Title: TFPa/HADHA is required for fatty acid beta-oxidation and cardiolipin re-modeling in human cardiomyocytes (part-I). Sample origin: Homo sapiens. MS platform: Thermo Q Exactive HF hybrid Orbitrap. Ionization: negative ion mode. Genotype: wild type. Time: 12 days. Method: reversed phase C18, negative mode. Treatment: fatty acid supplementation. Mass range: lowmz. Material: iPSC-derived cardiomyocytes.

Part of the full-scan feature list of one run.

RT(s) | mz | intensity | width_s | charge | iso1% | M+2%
324 | 191.6350 | 2.0e5 | 3 | - | - | -
324 | 819.6866 | 1.8e5 | 3 | - | - | -
324 | 212.9275 | 1.7e5 | 6 | - | - | -
324 | 204.9050 | 1.7e5 | 3 | - | - | -
324 | 819.0218 | 1.4e5 | 5 | 1 | 47 | -
324 | 294.1792 | 1.4e5 | 2 | - | - | -
324 | 181.1326 | 1.0e5 | 3 | - | - | -
324 | 900.5960 | 1.9e5 | 6 | - | - | -
324 | 211.2301 | 1.6e5 | 4 | - | - | -
324 | 331.2673 | 1.6e5 | 5 | - | - | -
324 | 800.5612 | 1.3e5 | 3 | - | - | -
324 | 764.5243 | 1.3e5 | 2 | - | - | -
325 | 745.5583 | 2.3e5 | 5 | - | - | -
326 | 212.0589 | 4.0e5 | 21 | - | - | -
326 | 211.2265 | 1.9e5 | 6 | - | - | -
326 | 139.0059 | 1.4e5 | 2 | - | - | -
327 | 690.5084 | 9.6e5 | 4 | 1 | 46 | 5
327 | 118.0035 | 1.8e5 | 25 | - | - | -
327 | 886.5806 | 1.4e5 | 4 | - | - | -
327 | 619.4617 | 1.4e5 | 6 | - | - | -
327 | 901.5987 | 1.2e5 | 6 | - | - | -
328 | 341.1276 | 1.4e5 | 6 | - | - | -
328 | 114.9350 | 1.9e5 | 5 | - | - | -
328 | 894.6244 | 4.1e5 | 4 | - | - | -
328 | 621.5210 | 3.9e5 | 3 | 1 | 41 | -
328 | 575.4821 | 3.6e5 | 4 | - | - | -
328 | 926.6120 | 1.7e5 | 4 | - | - | -
329 | 791.6297 | 2.7e5 | 4 | 1 | 36 | -
329 | 880.6081 | 1.6e5 | 2 | 1 | 36 | -
329 | 149.1315 | 1.5e5 | 4 | - | - | -
329 | 215.8962 | 1.4e5 | 17 | - | - | -
329 | 208.3533 | 1.3e5 | 11 | - | - | -
329 | 145.6277 | 1.1e5 | 3 | - | - | -
329 | 211.1523 | 1.0e5 | 4 | - | - | -
330 | 127.0001 | 8.2e5 | 39 | - | - | -
330 | 696.4883 | 5.7e5 | 4 | 1 | 63 | -
330 | 895.6277 | 2.3e5 | 4 | - | - | -
330 | 912.5960 | 1.9e5 | 5 | 1 | 65 | -
330 | 820.5637 | 1.7e5 | 6 | 1 | 63 | 71
330 | 114.9350 | 2.0e5 | 4 | - | - | -
330 | 592.3646 | 1.1e5 | 4 | 2 | 93 | -
331 | 212.1318 | 7.3e5 | 4 | - | - | -
331 | 798.5279 | 2.1e5 | 3 | 1 | 63 | -
331 | 786.6118 | 1.4e5 | 3 | - | - | -
331 | 171.0665 | 1.3e5 | 6 | - | - | -
331 | 838.5992 | 1.2e5 | 4 | - | - | -
331 | 139.0059 | 2.0e5 | 5 | - | - | -
331 | 816.4504 | 1.5e5 | 3 | - | - | -
331 | 179.1311 | 1.1e5 | 3 | - | - | -
332 | 852.6136 | 4.2e5 | 4 | 1 | 51 | -
332 | 775.5491 | 2.2e5 | 4 | - | - | -
332 | 212.0553 | 2.1e5 | 6 | - | - | -
332 | 784.5120 | 1.1e5 | 3 | - | - | -
332 | 212.0187 | 7.8e5 | 2 | - | - | -
332 | 208.3505 | 1.6e5 | 6 | - | - | -
332 | 212.0966 | 1.3e5 | 17 | - | - | -
332 | 112.9844 | 1.2e5 | 9 | - | - | -
333 | 870.6239 | 4.2e5 | 6 | - | - | -
333 | 1025.2529 | 1.1e5 | 3 | 1 | 86 | -
333 | 239.0594 | 8.8e5 | 4 | - | - | -
333 | 313.0785 | 8.6e5 | 4 | 1 | 21 | 7
333 | 223.0278 | 3.1e5 | 3 | - | - | -
333 | 215.8992 | 1.5e5 | 5 | - | - | -
333 | 856.6083 | 1.3e5 | 6 | - | - | -
334 | 212.0153 | 5.9e5 | 11 | - | - | -
334 | 166.0397 | 1.3e5 | 4 | - | - | -
334 | 212.1306 | 8.7e5 | 8 | - | - | -
334 | 766.9265 | 1.2e5 | 3 | - | - | -
334 | 258.2518 | 1.1e5 | 4 | - | - | -
335 | 849.5476 | 2.4e5 | 6 | - | - | -
335 | 625.5169 | 2.3e5 | 3 | - | - | -
335 | 599.5006 | 1.2e5 | 3 | - | - | -
335 | 866.4658 | 5.6e5 | 3 | 1 | 47 | -
335 | 191.6349 | 4.2e5 | 5 | 2 | 14 | -
335 | 191.6405 | 2.2e5 | 5 | - | - | -
335 | 211.2287 | 2.2e5 | 4 | - | - | -
335 | 834.5281 | 2.1e5 | 6 | 1 | 82 | -
335 | 191.8857 | 2.0e5 | 4 | - | - | -
335 | 598.4983 | 1.5e5 | 2 | - | - | -
335 | 191.8912 | 1.2e5 | 5 | - | - | -
335 | 533.4062 | 1.0e5 | 8 | - | - | -
336 | 608.5267 | 7.6e5 | 4 | 1 | 43 | 10
336 | 816.5773 | 6.1e5 | 8 | 1 | 53 | -
336 | 136.8905 | 3.8e5 | 3 | - | - | -
336 | 114.9350 | 1.8e5 | 2 | - | - | -
336 | 697.5636 | 1.6e5 | 3 | 1 | 36 | -
336 | 683.5474 | 1.4e5 | 4 | - | - | -
336 | 282.2521 | 1.2e5 | 3 | - | - | -
336 | 116.9332 | 1.1e5 | 4 | - | - | -
336 | 776.5825 | 9.6e5 | 4 | 1 | 55 | -
336 | 848.5430 | 4.3e5 | 6 | - | - | -
336 | 255.0726 | 1.5e5 | 4 | - | - | -
336 | 171.0664 | 1.4e5 | 6 | - | - | -
336 | 379.2690 | 1.3e5 | 5 | - | - | -
336 | 143.0352 | 1.2e5 | 3 | - | - | -
337 | 127.0001 | 7.0e5 | 6 | - | - | -
338 | 762.5683 | 3.5e5 | 4 | 1 | 43 | -
338 | 824.5433 | 2.0e5 | 4 | - | - | -
338 | 114.9349 | 1.8e5 | 2 | - | - | -
338 | 236.9711 | 1.2e5 | 5 | - | - | -
338 | 842.5920 | 2.7e5 | 5 | 1 | 55 | -
338 | 810.5284 | 1.5e5 | 4 | 1 | 24 | 26
338 | 146.9649 | 1.4e5 | 2 | - | - | -
338 | 722.5123 | 1.1e5 | 4 | - | - | -
339 | 854.6291 | 2.3e5 | 3 | 1 | 56 | -
339 | 493.3591 | 2.2e5 | 40 | 1 | 35 | -
339 | 788.5828 | 6.3e5 | 5 | - | - | -
339 | 818.5343 | 3.6e5 | 6 | 1 | 37 | -
339 | 339.2327 | 1.1e5 | 8 | - | - | -
340 | 212.1341 | 5.5e5 | 4 | - | - | -
340 | 114.9350 | 1.9e5 | 8 | - | - | -
340 | 563.3992 | 1.1e5 | 10 | - | - | -
340 | 115.0753 | 1.3e5 | 11 | - | - | -
340 | 519.3907 | 1.3e5 | 2 | - | - | -
340 | 155.0704 | 1.2e5 | 9 | - | - | -
341 | 187.6362 | 4.1e5 | 5 | - | - | -
341 | 789.5856 | 3.3e5 | 5 | - | - | -
341 | 187.6416 | 2.3e5 | 4 | - | - | -
341 | 813.5426 | 1.6e5 | 5 | - | - | -
341 | 256.0830 | 1.5e5 | 4 | - | - | -
341 | 750.1680 | 1.3e5 | 4 | - | - | -
341 | 850.4708 | 5.6e5 | 4 | 1 | 75 | 22
341 | 774.5456 | 5.4e5 | 5 | 1 | 52 | -
341 | 832.5487 | 5.0e5 | 6 | 1 | 54 | -
341 | 595.5427 | 2.6e5 | 3 | - | - | -
341 | 726.5363 | 2.1e5 | 4 | - | - | -
341 | 187.8871 | 1.9e5 | 5 | - | - | -
341 | 780.6042 | 1.8e5 | 3 | - | - | -
341 | 211.2294 | 1.5e5 | 11 | - | - | -
341 | 135.8937 | 1.4e5 | 2 | - | - | -
341 | 187.8923 | 1.1e5 | 5 | - | - | -
341 | 129.0546 | 1.1e5 | 4 | - | - | -
342 | 212.9274 | 2.0e5 | 4 | - | - | -
342 | 345.1375 | 1.9e5 | 19 | - | - | -
342 | 211.2266 | 1.9e5 | 4 | - | - | -
342 | 215.8966 | 1.4e5 | 10 | - | - | -
343 | 492.3622 | 9.2e5 | 47 | - | - | -
343 | 725.5333 | 8.1e5 | 5 | - | - | -
343 | 852.6138 | 5.4e5 | 4 | 1 | 49 | -
343 | 764.5827 | 4.1e5 | 4 | 1 | 63 | -
343 | 395.3895 | 3.2e5 | 4 | 1 | 32 | -
343 | 598.5420 | 2.9e5 | 3 | 1 | 41 | -
343 | 584.5263 | 2.8e5 | 3 | - | - | -
343 | 581.5272 | 2.1e5 | 4 | - | - | -
343 | 585.5297 | 1.9e5 | 4 | - | - | -
343 | 420.3230 | 1.7e5 | 13 | - | - | -
343 | 754.5571 | 1.5e5 | 5 | - | - | -
343 | 601.5166 | 1.1e5 | 2 | - | - | -
343 | 856.6081 | 5.7e5 | 4 | 1 | 49 | 16
343 | 157.0510 | 2.0e5 | 18 | - | - | -
343 | 838.5988 | 1.6e5 | 4 | 1 | 60 | -
343 | 208.3533 | 1.3e5 | 9 | - | - | -
343 | 369.1590 | 1.3e5 | 8 | - | - | -
343 | 832.6085 | 1.3e5 | 4 | - | - | -
344 | 133.0508 | 1.2e5 | 4 | - | - | -
345 | 828.6139 | 3.4e5 | 6 | - | - | -
345 | 814.5985 | 1.9e5 | 4 | - | - | -
345 | 297.2438 | 1.3e5 | 4 | - | - | -
345 | 117.0446 | 1.3e5 | 7 | - | - | -
345 | 212.0151 | 6.1e5 | 2 | - | - | -
345 | 134.0348 | 2.2e5 | 26 | - | - | -
345 | 780.5695 | 1.9e5 | 4 | 1 | 44 | 22
345 | 166.0321 | 1.1e5 | 3 | - | - | -
345 | 331.2673 | 2.1e5 | 7 | - | - | -
345 | 858.5644 | 1.8e5 | 3 | 1 | 64 | -
346 | 829.6168 | 1.8e5 | 7 | - | - | -
346 | 873.6035 | 1.5e5 | 3 | - | - | -
346 | 872.5965 | 1.5e5 | 3 | - | - | -
346 | 368.2468 | 1.4e5 | 3 | - | - | -
346 | 202.9868 | 1.3e5 | 7 | - | - | -
347 | 754.5672 | 3.0e5 | 3 | - | - | -
347 | 393.2950 | 1.9e5 | 13 | - | - | -
347 | 896.6405 | 1.9e5 | 5 | 1 | 66 | -
347 | 369.2409 | 1.8e5 | 13 | - | - | -
347 | 112.9844 | 1.8e5 | 9 | - | - | -
347 | 756.5175 | 1.4e5 | 3 | 1 | 34 | -
347 | 212.1005 | 1.3e5 | 13 | - | - | -
347 | 882.6242 | 1.0e5 | 2 | - | - | -
347 | 116.9273 | 5.0e5 | 27 | - | - | -
347 | 591.4635 | 4.4e5 | 4 | 1 | 43 | -
347 | 146.9649 | 2.4e5 | 5 | - | - | -
347 | 606.4827 | 1.5e5 | 3 | - | - | -
347 | 212.0966 | 1.5e5 | 4 | - | - | -
348 | 127.0001 | 8.5e5 | 13 | - | - | -
348 | 212.1301 | 8.3e5 | 9 | - | - | -
348 | 142.0400 | 1.8e5 | 41 | - | - | -
348 | 212.9287 | 1.4e5 | 3 | - | - | -
349 | 792.5560 | 9.4e5 | 3 | 1 | 59 | -
349 | 782.5326 | 5.4e5 | 2 | 1 | 47 | -
349 | 605.4793 | 3.9e5 | 4 | - | - | -
349 | 768.5175 | 3.0e5 | 3 | 1 | 41 | -
349 | 635.5373 | 2.4e5 | 4 | 1 | 49 | -
349 | 830.6285 | 2.3e5 | 3 | 1 | 37 | -
349 | 800.4555 | 1.8e5 | 6 | - | - | -
349 | 708.5097 | 1.6e5 | 3 | - | - | -
349 | 642.5323 | 1.1e5 | 5 | - | - | -
349 | 584.5263 | 5.5e5 | 4 | 1 | 34 | -
349 | 139.0059 | 3.4e5 | 24 | - | - | -
349 | 770.5624 | 3.4e5 | 5 | - | - | -
349 | 854.6288 | 2.6e5 | 4 | 1 | 66 | -
349 | 149.1315 | 2.5e5 | 4 | - | - | -
349 | 152.6354 | 2.1e5 | 4 | - | - | -
349 | 175.1323 | 1.8e5 | 4 | - | - | -
349 | 149.1352 | 1.4e5 | 3 | - | - | -
349 | 152.6392 | 1.3e5 | 5 | - | - | -
349 | 651.5329 | 1.2e5 | 3 | - | - | -
349 | 690.5358 | 1.1e5 | 3 | - | - | -
350 | 114.9350 | 1.7e5 | 6 | - | - | -
350 | 212.9246 | 1.6e5 | 11 | - | - | -
350 | 199.1698 | 1.0e5 | 5 | - | - | -
350 | 212.0189 | 7.9e5 | 13 | - | - | -
350 | 212.0590 | 3.9e5 | 8 | - | - | -
350 | 208.3503 | 1.5e5 | 13 | - | - | -
350 | 215.8998 | 1.3e5 | 15 | - | - | -
351 | 212.1283 | 6.1e5 | 3 | - | - | -
351 | 832.5489 | 6.0e5 | 5 | - | - | -
351 | 160.9729 | 1.7e5 | 13 | - | - | -
351 | 159.9780 | 1.7e5 | 11 | - | - | -
351 | 255.0725 | 1.6e5 | 7 | - | - | -
351 | 338.1973 | 1.5e5 | 4 | - | - | -
351 | 341.1277 | 1.3e5 | 3 | - | - | -
351 | 601.5171 | 1.2e5 | 3 | - | - | -
351 | 135.8937 | 1.2e5 | 6 | - | - | -
351 | 738.5457 | 1.0e5 | 6 | - | - | -
352 | 344.1354 | 9.6e5 | 47 | - | - | -
352 | 101.9325 | 5.3e5 | 23 | - | - | -
352 | 187.6362 | 4.9e5 | 4 | 2 | 12 | -
352 | 450.3152 | 4.7e5 | 48 | - | - | -
352 | 818.5339 | 3.3e5 | 5 | - | - | -
352 | 136.8905 | 3.2e5 | 5 | - | - | -
352 | 187.6416 | 2.8e5 | 4 | - | - | -
352 | 156.9800 | 2.7e5 | 25 | - | - | -
352 | 325.1842 | 2.6e5 | 5 | - | - | -
352 | 383.1746 | 2.5e5 | 2 | - | - | -
352 | 187.8871 | 2.4e5 | 4 | - | - | -
352 | 311.1689 | 2.0e5 | 3 | - | - | -
352 | 272.0961 | 1.8e5 | 39 | - | - | -
352 | 158.9382 | 1.6e5 | 9 | - | - | -
352 | 813.5419 | 1.6e5 | 4 | - | - | -
352 | 750.1742 | 1.5e5 | 4 | - | - | -
352 | 619.4621 | 1.5e5 | 3 | - | - | -
352 | 379.2688 | 1.4e5 | 2 | - | - | -
352 | 116.9197 | 1.4e5 | 7 | - | - | -
352 | 187.8923 | 1.3e5 | 4 | - | - | -
352 | 113.0596 | 1.2e5 | 3 | - | - | -
352 | 676.5293 | 1.2e5 | 3 | - | - | -
352 | 605.4467 | 1.1e5 | 6 | - | - | -
352 | 850.4712 | 6.4e5 | 3 | 1 | 63 | 19
352 | 577.4148 | 1.7e5 | 4 | 1 | 27 | -
352 | 294.1794 | 1.5e5 | 5 | - | - | -
352 | 212.0966 | 1.4e5 | 9 | - | - | -
352 | 102.9307 | 1.4e5 | 7 | - | - | -
353 | 833.5527 | 2.9e5 | 5 | - | - | -
353 | 394.2630 | 4.2e5 | 6 | 1 | 28 | -
353 | 393.2846 | 1.8e5 | 15 | - | - | -
353 | 339.2000 | 1.3e5 | 5 | - | - | -
353 | 935.5965 | 1.1e5 | 3 | - | - | -
353 | 212.0148 | 5.6e5 | 2 | - | - | -
353 | 896.6402 | 3.4e5 | 4 | - | - | -
353 | 819.5370 | 2.1e5 | 4 | - | - | -
353 | 473.2827 | 1.6e5 | 5 | - | - | -
354 | 171.1018 | 1.4e5 | 34 | - | - | -
354 | 882.6247 | 1.3e5 | 4 | 1 | 66 | -
354 | 501.4320 | 1.3e5 | 4 | - | - | -
355 | 803.6297 | 5.9e5 | 4 | 1 | 53 | -
355 | 212.9278 | 2.1e5 | 4 | - | - | -
355 | 211.2265 | 2.1e5 | 4 | - | - | -
355 | 897.6432 | 1.9e5 | 5 | - | - | -
355 | 870.6241 | 1.1e5 | 3 | - | - | -
355 | 871.6252 | 1.1e5 | 3 | - | - | -
355 | 118.0399 | 4.4e5 | 48 | - | - | -
355 | 703.5479 | 2.4e5 | 4 | - | - | -
355 | 369.2409 | 1.9e5 | 10 | - | - | -
356 | 212.0153 | 6.5e5 | 2 | - | - | -
356 | 843.6608 | 2.6e5 | 10 | 1 | 68 | 12
356 | 829.6458 | 1.3e5 | 3 | - | - | -
356 | 212.0489 | 1.1e5 | 2 | - | - | -
356 | 212.0590 | 3.3e5 | 4 | - | - | -
357 | 109.0395 | 3.8e5 | 65 | - | - | -
358 | 888.5961 | 2.2e5 | 3 | 1 | 44 | -
358 | 146.9648 | 1.7e5 | 6 | - | - | -
358 | 259.1188 | 1.2e5 | 2 | - | - | -
358 | 808.5494 | 2.1e5 | 4 | - | - | -
358 | 796.5668 | 1.7e5 | 3 | - | - | -
358 | 279.2328 | 1.6e5 | 7 | - | - | -
358 | 212.0524 | 1.4e5 | 12 | - | - | -
358 | 171.0665 | 1.3e5 | 14 | - | - | -
358 | 368.2470 | 1.3e5 | 6 | - | - | -
358 | 902.6120 | 1.2e5 | 3 | 1 | 65 | -
358 | 619.4622 | 1.2e5 | 2 | - | - | -
358 | 794.5330 | 1.2e5 | 5 | - | - | -
358 | 304.2439 | 1.1e5 | 3 | - | - | -
359 | 823.5833 | 1.7e5 | 9 | - | - | -
359 | 139.0058 | 2.3e5 | 2 | - | - | -
359 | 212.9276 | 1.5e5 | 4 | - | - | -
359 | 855.6630 | 4.4e5 | 5 | 1 | 72 | 24
359 | 764.5602 | 2.1e5 | 5 | 1 | 66 | -
359 | 778.5745 | 1.7e5 | 3 | 1 | 73 | -
359 | 854.6293 | 1.3e5 | 4 | - | - | -
359 | 379.2797 | 1.1e5 | 3 | - | - | -
360 | 829.6461 | 1.3e5 | 5 | - | - | -
360 | 465.3257 | 1.0e5 | 7 | - | - | -
361 | 211.2270 | 1.6e5 | 5 | - | - | -
361 | 212.9243 | 1.5e5 | 3 | - | - | -
361 | 862.5589 | 1.2e5 | 4 | - | - | -
362 | 914.6116 | 3.1e5 | 7 | 1 | 60 | -
362 | 114.9350 | 2.3e5 | 10 | - | - | -
362 | 876.5744 | 1.7e5 | 4 | 1 | 76 | -
362 | 148.0506 | 1.6e5 | 93 | - | - | -
362 | 822.5794 | 3.3e5 | 5 | - | - | -
362 | 928.6279 | 2.0e5 | 6 | 1 | 58 | -
362 | 359.1536 | 1.5e5 | 18 | - | - | -
362 | 369.1588 | 1.3e5 | 11 | - | - | -
362 | 850.5584 | 1.2e5 | 4 | - | - | -
363 | 122.0347 | 1.8e5 | 29 | - | - | -
363 | 208.3498 | 1.5e5 | 8 | - | - | -
363 | 849.5971 | 1.2e5 | 5 | 1 | 54 | -
363 | 820.5887 | 1.1e5 | 3 | - | - | -
364 | 241.0563 | 1.2e5 | 3 | - | - | -
364 | 824.5790 | 1.1e5 | 6 | - | - | -
364 | 223.0278 | 3.7e5 | 3 | - | - | -
364 | 240.0587 | 1.9e5 | 3 | - | - | -
364 | 714.5454 | 1.3e5 | 4 | - | - | -
364 | 165.0400 | 6.9e5 | 3 | - | - | -
364 | 858.6240 | 2.6e5 | 6 | 1 | 53 | -
364 | 215.8964 | 1.5e5 | 5 | - | - | -
364 | 1101.2731 | 1.1e5 | 2 | - | - | -
365 | 872.6401 | 6.8e5 | 6 | 1 | 57 | 18
365 | 313.0786 | 4.6e5 | 4 | - | - | -
365 | 130.0399 | 3.9e5 | 335 | - | - | -
365 | 434.3384 | 1.9e5 | 2 | - | - | -
365 | 149.0085 | 1.1e5 | 2 | - | - | -
365 | 212.0190 | 7.7e5 | 9 | - | - | -
366 | 212.0221 | 3.1e5 | 4 | - | - | -
366 | 481.3310 | 1.1e5 | 4 | - | - | -
366 | 818.4664 | 1.0e5 | 3 | - | - | -
366 | 661.5059 | 7.4e5 | 4 | 1 | 54 | 12
366 | 800.5436 | 4.7e5 | 4 | 1 | 55 | -
366 | 146.9649 | 4.0e5 | 5 | - | - | -
366 | 139.0059 | 3.5e5 | 8 | - | - | -
366 | 786.5296 | 2.9e5 | 4 | 1 | 40 | -
366 | 776.5005 | 1.7e5 | 3 | 1 | 46 | 43
366 | 651.4771 | 1.3e5 | 3 | - | - | -
366 | 803.5194 | 1.2e5 | 5 | 1 | 64 | -
367 | 776.5610 | 7.4e5 | 4 | 1 | 43 | -
367 | 212.9257 | 1.6e5 | 4 | - | - | -
367 | 158.0349 | 1.1e5 | 4 | - | - | -
368 | 379.2692 | 1.0e5 | 5 | - | - | -
369 | 134.8935 | 3.6e5 | 8 | - | - | -
369 | 302.0886 | 3.3e5 | 48 | - | - | -
369 | 834.5648 | 2.9e5 | 5 | 1 | 59 | -
369 | 212.0555 | 2.3e5 | 15 | - | - | -
369 | 714.5451 | 1.9e5 | 4 | 1 | 23 | -
369 | 802.5151 | 1.7e5 | 7 | - | - | -
369 | 820.5489 | 1.6e5 | 5 | 1 | 58 | -
369 | 810.5219 | 1.3e5 | 3 | - | - | -
369 | 136.8906 | 1.2e5 | 2 | - | - | -
369 | 837.5400 | 1.1e5 | 3 | - | - | -
369 | 133.0508 | 1.1e5 | 5 | - | - | -
369 | 701.5374 | 5.5e5 | 5 | 1 | 52 | 19
369 | 826.5590 | 5.1e5 | 5 | 1 | 48 | -
369 | 212.0966 | 2.1e5 | 9 | - | - | -
369 | 121.0283 | 1.6e5 | 17 | - | - | -
369 | 155.0703 | 1.2e5 | 4 | - | - | -
369 | 564.5362 | 5.0e5 | 4 | 1 | 42 | -
369 | 687.5209 | 4.5e5 | 4 | 1 | 42 | -
369 | 136.0505 | 1.4e5 | 10 | - | - | -
369 | 133.0396 | 1.2e5 | 2 | - | - | -
370 | 212.1342 | 6.2e5 | 4 | - | - | -
371 | 697.4360 | 1.2e5 | 5 | - | - | -
371 | 208.3506 | 1.5e5 | 8 | - | - | -
371 | 116.9333 | 1.5e5 | 3 | - | - | -
372 | 608.5633 | 6.7e5 | 4 | 1 | 41 | -
372 | 619.4619 | 1.3e5 | 3 | - | - | -
372 | 817.6175 | 1.3e5 | 2 | - | - | -
372 | 186.1389 | 1.2e5 | 5 | - | - | -
372 | 705.5539 | 1.2e5 | 4 | - | - | -
372 | 684.4284 | 1.2e5 | 3 | - | - | -
372 | 790.5981 | 1.2e5 | 4 | - | - | -
372 | 814.6430 | 1.1e5 | 2 | - | - | -
372 | 594.5473 | 6.7e5 | 3 | 1 | 44 | -
372 | 820.5877 | 3.4e5 | 4 | 1 | 56 | -
372 | 812.5447 | 3.2e5 | 6 | 1 | 40 | 11
372 | 311.1690 | 1.4e5 | 4 | - | - | -
372 | 829.5357 | 1.3e5 | 2 | - | - | -
372 | 473.2826 | 1.1e5 | 4 | - | - | -
373 | 794.5719 | 2.7e5 | 4 | - | - | -
373 | 795.5751 | 2.2e5 | 2 | - | - | -
373 | 211.2302 | 1.4e5 | 3 | - | - | -
373 | 708.5279 | 1.2e5 | 2 | - | - | -
373 | 852.5741 | 1.0e5 | 3 | - | - | -
373 | 212.9273 | 1.8e5 | 6 | - | - | -
373 | 857.6773 | 1.2e5 | 5 | - | - | -
373 | 844.6088 | 1.2e5 | 4 | - | - | -
373 | 304.2435 | 1.0e5 | 5 | - | - | -
374 | 127.0001 | 9.7e5 | 9 | - | - | -
374 | 116.9273 | 7.3e5 | 7 | - | - | -
374 | 637.5056 | 4.2e5 | 4 | 1 | 41 | -
374 | 627.4766 | 1.5e5 | 4 | - | - | -
374 | 651.5213 | 8.8e5 | 5 | 1 | 41 | 10
